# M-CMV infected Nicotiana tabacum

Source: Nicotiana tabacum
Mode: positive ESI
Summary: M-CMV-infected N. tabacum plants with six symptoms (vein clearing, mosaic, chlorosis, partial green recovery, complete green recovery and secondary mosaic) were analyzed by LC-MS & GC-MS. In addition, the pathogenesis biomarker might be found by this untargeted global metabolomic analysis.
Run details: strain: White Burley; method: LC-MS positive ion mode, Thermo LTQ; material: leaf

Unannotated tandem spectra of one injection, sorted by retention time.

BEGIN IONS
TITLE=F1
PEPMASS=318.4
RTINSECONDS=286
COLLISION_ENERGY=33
256.3 100
257.3 15
300.4 10
301.4 2
END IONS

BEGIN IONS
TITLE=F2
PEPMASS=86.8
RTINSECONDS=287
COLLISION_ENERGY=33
69.0 2
86.8 100
END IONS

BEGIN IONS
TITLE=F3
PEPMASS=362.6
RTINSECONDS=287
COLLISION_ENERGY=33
256.4 22
257.4 4
300.5 100
301.4 19
344.5 5
345.5 1
END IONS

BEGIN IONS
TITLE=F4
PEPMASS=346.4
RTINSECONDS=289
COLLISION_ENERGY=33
155.1 4
173.0 13
195.2 11
213.0 100
235.2 3
257.1 3
275.3 51
293.2 62
311.1 45
327.2 1
328.5 3
329.3 2
END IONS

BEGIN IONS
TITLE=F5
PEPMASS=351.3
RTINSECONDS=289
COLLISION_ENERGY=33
235.2 32
236.3 6
253.2 10
263.4 2
281.3 53
282.3 6
304.6 2
305.4 1
315.2 10
316.3 2
332.4 2
333.4 100
334.3 16
END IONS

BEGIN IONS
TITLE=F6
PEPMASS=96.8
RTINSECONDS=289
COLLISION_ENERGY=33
68.9 1
96.9 100
END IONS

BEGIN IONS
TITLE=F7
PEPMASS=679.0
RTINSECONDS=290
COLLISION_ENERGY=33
235.2 5
315.3 4
332.7 5
333.5 15
351.2 100
368.4 3
386.3 5
497.4 4
499.9 3
515.5 11
516.7 4
517.7 3
563.4 13
607.7 3
610.8 4
633.6 7
634.8 3
635.9 3
643.6 11
645.6 5
646.7 3
647.9 5
650.1 3
659.7 10
660.4 4
661.5 32
668.6 3
669.7 4
END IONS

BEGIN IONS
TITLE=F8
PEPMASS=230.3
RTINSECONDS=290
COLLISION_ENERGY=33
70.9 2
84.9 1
184.9 1
194.2 1
195.1 1
212.3 100
213.3 18
END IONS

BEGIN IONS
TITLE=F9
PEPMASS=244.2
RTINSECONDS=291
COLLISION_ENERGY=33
226.2 100
END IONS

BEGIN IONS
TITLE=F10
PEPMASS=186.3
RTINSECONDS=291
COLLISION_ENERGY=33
56.9 71
58.0 2
69.0 1
70.9 100
72.0 2
85.0 60
86.0 2
98.9 12
110.1 8
113.1 4
127.0 2
139.0 1
149.1 2
151.2 1
153.4 1
154.3 1
167.1 6
167.9 5
169.0 17
END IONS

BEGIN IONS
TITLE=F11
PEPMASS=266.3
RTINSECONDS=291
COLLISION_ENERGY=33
84.9 17
150.8 13
183.1 26
195.1 14
197.1 29
204.2 21
206.1 15
208.5 19
209.3 15
211.1 32
219.2 24
220.9 16
222.2 18
223.2 22
233.0 23
234.2 28
235.1 37
235.7 21
237.3 46
238.3 20
239.1 42
244.2 16
247.2 88
248.0 100
249.2 97
251.0 74
252.0 22
266.0 16
END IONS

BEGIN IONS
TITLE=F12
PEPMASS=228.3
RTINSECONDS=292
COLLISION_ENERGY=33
94.9 4
97.0 3
109.0 4
111.0 2
112.9 2
115.0 1
119.0 2
127.0 1
129.0 2
133.0 2
135.1 2
137.0 1
147.2 3
151.2 4
155.1 1
158.9 4
175.1 56
176.2 2
193.1 100
194.2 2
210.2 41
211.2 74
212.1 2
END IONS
